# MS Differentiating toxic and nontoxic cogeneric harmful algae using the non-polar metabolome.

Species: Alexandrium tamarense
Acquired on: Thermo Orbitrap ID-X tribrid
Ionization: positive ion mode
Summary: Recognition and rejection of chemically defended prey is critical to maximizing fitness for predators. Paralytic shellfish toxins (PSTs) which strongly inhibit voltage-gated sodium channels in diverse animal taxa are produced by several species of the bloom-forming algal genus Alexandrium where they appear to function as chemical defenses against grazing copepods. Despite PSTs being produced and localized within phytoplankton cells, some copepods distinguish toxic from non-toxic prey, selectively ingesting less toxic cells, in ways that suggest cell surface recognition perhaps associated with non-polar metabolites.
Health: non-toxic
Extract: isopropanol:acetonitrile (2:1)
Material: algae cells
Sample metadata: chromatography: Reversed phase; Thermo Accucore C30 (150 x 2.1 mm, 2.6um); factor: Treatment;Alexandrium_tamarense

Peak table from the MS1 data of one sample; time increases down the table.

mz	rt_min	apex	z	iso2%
943.662	3.49	1.9e6	1	21
1164.723	3.49	9.8e5	1	40
938.708	3.49	8.8e5	-	-
678.509	3.49	7.0e5	1	-
624.463	3.49	6.3e5	1	-
922.677	3.49	6.1e5	1	26
868.618	3.49	5.4e5	-	-
744.520	3.49	5.0e5	-	-
718.562	3.49	4.9e5	1	-
523.472	3.49	4.4e5	1	-
871.641	3.49	3.8e5	-	-
1585.569	3.50	3.3e6	2	-
787.523	3.50	3.1e6	1	-
812.556	3.50	2.4e6	1	-
837.584	3.50	1.7e6	1	17
690.531	3.50	1.6e6	1	-
812.604	3.50	1.2e6	-	-
447.347	3.50	5.3e5	1	-
313.274	3.50	4.9e5	-	-
1551.015	3.51	3.3e6	1	48
1568.041	3.51	2.0e6	1	51
788.526	3.51	6.8e5	-	-
859.649	3.51	5.3e5	-	-
1976.826	3.51	4.3e5	2	-
789.479	3.52	2.9e6	-	-
752.567	3.52	2.7e6	-	-
766.547	3.52	1.2e6	1	18
852.635	3.52	7.8e5	1	-
939.712	3.52	4.6e5	-	-
642.928	3.52	4.0e5	1	-
820.593	3.52	3.8e5	-	-
792.562	3.53	2.7e6	1	-
854.603	3.53	7.4e5	-	-
622.504	3.53	6.6e5	-	-
848.580	3.53	6.3e5	1	-
674.536	3.53	5.2e5	1	-
879.594	3.53	4.4e5	-	-
624.481	3.54	3.9e5	-	-
930.615	3.56	7.0e5	1	-
594.413	3.56	6.0e5	-	-
835.568	3.56	5.7e5	-	-
770.593	3.58	1.9e6	1	-
592.912	3.58	8.6e5	-	-
423.431	3.58	6.2e5	-	-
1674.236	3.59	2.2e6	1	-
808.049	3.59	1.9e6	-	-
821.270	3.59	1.9e6	-	-
842.577	3.59	1.7e6	1	-
809.039	3.59	1.1e6	-	-
813.608	3.59	9.9e5	-	-
822.285	3.59	8.9e5	-	-
858.573	3.59	8.6e5	-	-
1850.576	3.59	6.6e5	-	-
203.780	3.59	6.5e5	-	-
203.781	3.59	6.1e5	-	-
906.615	3.59	5.5e5	-	-
173.448	3.60	2.1e6	-	-
827.539	3.60	5.1e5	-	-
807.574	3.60	1.1e6	-	-
490.447	3.61	2.8e6	1	-
883.533	3.61	8.8e5	-	-
849.583	3.61	7.5e5	-	-
352.357	3.62	7.1e5	-	-
563.467	3.63	7.8e5	1	-
770.578	3.64	3.1e6	1	-
618.513	3.64	2.2e6	1	-
632.528	3.64	1.4e6	1	-
1495.085	3.64	1.3e6	1	65
907.558	3.64	9.5e5	1	-
905.515	3.64	7.2e5	-	-
654.509	3.64	5.4e5	-	-
631.433	3.64	4.3e5	-	-
553.390	3.65	1.2e6	1	-
939.512	3.65	1.1e6	1	-
889.576	3.65	9.2e5	1	-
698.499	3.66	1.6e6	1	11
907.608	3.66	1.0e6	1	-
795.573	3.66	1.0e6	1	-
726.531	3.66	1.0e6	1	-
680.525	3.66	7.5e5	-	-
652.494	3.67	3.6e6	1	8
966.682	3.67	3.0e6	1	22
872.604	3.67	2.8e6	1	-
851.599	3.67	1.4e6	1	-
768.578	3.67	7.1e5	1	-
886.619	3.67	6.0e5	1	-
892.594	3.67	4.1e5	1	-
674.535	3.67	4.0e5	-	-
948.568	3.67	3.8e5	-	-
800.604	3.68	2.0e6	-	-
657.449	3.68	6.0e5	-	-
940.687	3.69	1.1e6	1	24
740.604	3.69	6.0e5	1	-
664.494	3.69	4.4e5	1	-
411.431	3.70	7.7e5	1	-
692.567	3.70	7.4e5	1	-
392.288	3.70	4.3e5	-	-
492.405	3.70	4.1e5	-	-
850.587	3.70	3.7e5	-	-
704.525	3.71	3.4e6	1	11
436.342	3.71	1.1e6	1	-
865.638	3.71	8.5e5	1	14
405.213	3.71	8.2e5	1	-
478.389	3.71	6.8e5	1	-
681.449	3.71	2.9e6	1	12
371.316	3.71	6.0e5	-	-
954.703	3.71	5.1e5	1	-
640.588	3.71	5.1e5	1	-
863.626	3.71	4.6e5	1	-
703.505	3.71	4.5e5	1	26
1015.601	3.71	4.1e5	1	-
858.645	3.72	2.2e6	1	17
924.692	3.72	1.7e6	1	16
865.615	3.72	6.3e5	1	-
1149.654	3.73	2.0e6	1	28
798.588	3.74	2.5e6	1	-
771.502	3.74	9.3e5	1	-
821.588	3.74	6.9e5	-	-
812.544	3.74	5.6e5	1	-
766.547	3.75	1.6e6	1	-
413.266	3.75	4.7e5	1	-
679.491	3.75	4.3e5	1	-
838.619	3.76	1.8e6	1	-
797.518	3.76	1.5e6	1	17
922.677	3.76	7.8e5	1	-
717.526	3.76	4.2e5	1	-
792.563	3.77	2.9e6	1	12
866.651	3.77	4.8e5	1	-
633.449	3.78	1.5e6	1	-
656.525	3.78	9.1e5	1	-
937.586	3.78	6.7e5	-	-
1044.668	3.78	5.2e5	1	25
636.520	3.78	4.9e5	-	-
932.631	3.79	3.1e6	1	14
842.650	3.79	1.2e6	1	-
788.604	3.79	1.2e6	-	-
1075.639	3.79	9.2e5	1	-
834.564	3.79	7.4e5	-	-
838.559	3.79	4.2e5	-	-
606.531	3.79	4.0e5	1	-
611.467	3.79	3.8e5	-	-
576.462	3.81	6.8e5	-	-
688.538	3.82	8.3e5	-	-
670.508	3.83	1.1e6	-	-
1853.252	3.83	8.5e5	1	-
794.203	3.83	1.9e6	-	-
807.083	3.83	1.8e6	-	-
738.529	3.83	7.8e5	-	-
200.276	3.83	7.5e5	-	-
200.277	3.83	5.9e5	-	-
1609.186	3.84	1.3e6	1	100
808.098	3.84	9.8e5	-	-
795.191	3.84	7.7e5	-	-
813.194	3.84	4.9e5	-	-
692.531	3.85	1.9e6	1	-
1850.581	3.85	6.9e5	-	-
1783.854	3.85	6.3e5	-	-
800.326	3.85	4.0e5	-	-
687.534	3.86	1.7e6	-	-
799.594	3.86	5.9e5	-	-
173.448	3.87	2.9e6	-	-
1622.182	3.87	2.2e6	1	67
173.449	3.87	1.8e6	-	-
1500.169	3.87	1.1e6	1	-
805.618	3.88	1.9e6	-	-
446.420	3.88	9.9e5	-	-
764.544	3.89	2.1e6	1	-
1481.069	3.90	2.5e6	1	40
840.635	3.90	1.1e6	1	-
728.567	3.90	1.0e6	-	-
928.636	3.90	1.0e6	-	-
939.512	3.91	1.3e6	1	-
718.547	3.91	7.7e5	-	-
745.502	3.92	2.2e6	1	-
768.562	3.92	2.1e6	1	-
768.578	3.92	2.0e6	1	-
767.484	3.92	1.3e6	1	-
726.531	3.92	1.1e6	-	-
940.687	3.92	9.6e5	-	-
690.509	3.92	6.5e5	-	-
791.564	3.92	5.7e5	-	-
873.607	3.92	4.9e5	-	-
788.525	3.92	4.7e5	-	-
1507.022	3.92	4.4e5	-	-
782.593	3.93	5.0e5	-	-
726.588	3.94	1.3e6	1	-
683.465	3.94	8.5e5	-	-
588.499	3.94	8.1e5	1	-
790.560	3.94	6.5e5	-	-
773.518	3.94	4.2e5	-	-
938.708	3.94	4.2e5	-	-
706.541	3.94	2.0e6	1	-
858.645	3.94	1.7e6	1	17
618.476	3.94	8.3e5	-	-
1579.067	3.94	8.3e5	1	54
937.568	3.94	4.8e5	-	-
941.691	3.94	4.4e5	-	-
1651.112	3.96	1.4e6	1	65
772.573	3.96	1.2e6	1	13
987.601	3.96	1.1e6	1	-
